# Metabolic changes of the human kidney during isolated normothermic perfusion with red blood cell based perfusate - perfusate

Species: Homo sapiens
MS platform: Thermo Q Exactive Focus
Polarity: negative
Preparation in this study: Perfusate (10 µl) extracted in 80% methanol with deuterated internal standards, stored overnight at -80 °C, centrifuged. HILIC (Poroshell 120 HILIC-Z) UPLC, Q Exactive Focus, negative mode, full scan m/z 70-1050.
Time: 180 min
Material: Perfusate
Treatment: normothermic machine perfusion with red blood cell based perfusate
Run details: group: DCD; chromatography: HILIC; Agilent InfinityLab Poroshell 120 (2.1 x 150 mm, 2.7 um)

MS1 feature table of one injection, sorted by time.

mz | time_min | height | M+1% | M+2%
201.025 | 11.92 | 1.5e5 | - | -
161.045 | 11.92 | 1.4e5 | - | -
101.060 | 11.92 | 6.4e4 | - | -
579.797 | 11.92 | 5.7e4 | - | -
157.087 | 11.93 | 8.1e4 | - | -
172.901 | 11.94 | 1.7e5 | - | -
203.914 | 11.94 | 1.7e5 | - | -
348.816 | 11.94 | 1.3e5 | - | -
879.806 | 11.94 | 7.9e4 | - | -
115.003 | 11.94 | 7.1e4 | - | -
351.100 | 11.95 | 2.0e5 | - | -
156.999 | 11.95 | 1.7e5 | - | -
171.102 | 11.95 | 1.5e5 | - | -
300.928 | 11.95 | 8.6e4 | - | -
160.893 | 11.96 | 9.0e4 | - | -
465.041 | 11.96 | 7.3e4 | - | -
908.349 | 11.96 | 7.2e4 | - | -
276.880 | 11.96 | 1.0e5 | - | -
378.912 | 11.96 | 8.6e4 | - | -
217.002 | 11.97 | 8.9e4 | - | -
127.001 | 11.98 | 5.0e4 | - | -
85.029 | 11.98 | 9.1e4 | - | -
235.923 | 11.98 | 8.6e4 | - | -
394.882 | 11.99 | 4.0e4 | - | -
156.998 | 11.99 | 2.8e5 | - | -
182.093 | 11.99 | 9.5e4 | - | -
74.033 | 11.99 | 6.1e4 | - | -
351.096 | 12.00 | 1.9e5 | - | -
731.892 | 12.00 | 7.4e4 | - | -
168.050 | 12.00 | 7.1e4 | - | -
160.893 | 12.00 | 7.0e4 | - | -
175.006 | 12.00 | 2.0e5 | - | -
156.895 | 12.00 | 1.9e5 | - | -
350.748 | 12.00 | 1.4e5 | - | -
194.409 | 12.00 | 1.3e5 | - | -
205.034 | 12.00 | 8.2e4 | - | -
125.900 | 12.00 | 5.1e4 | - | -
302.836 | 12.00 | 4.9e4 | - | -
76.979 | 12.01 | 1.3e5 | - | -
193.911 | 12.01 | 1.3e5 | - | -
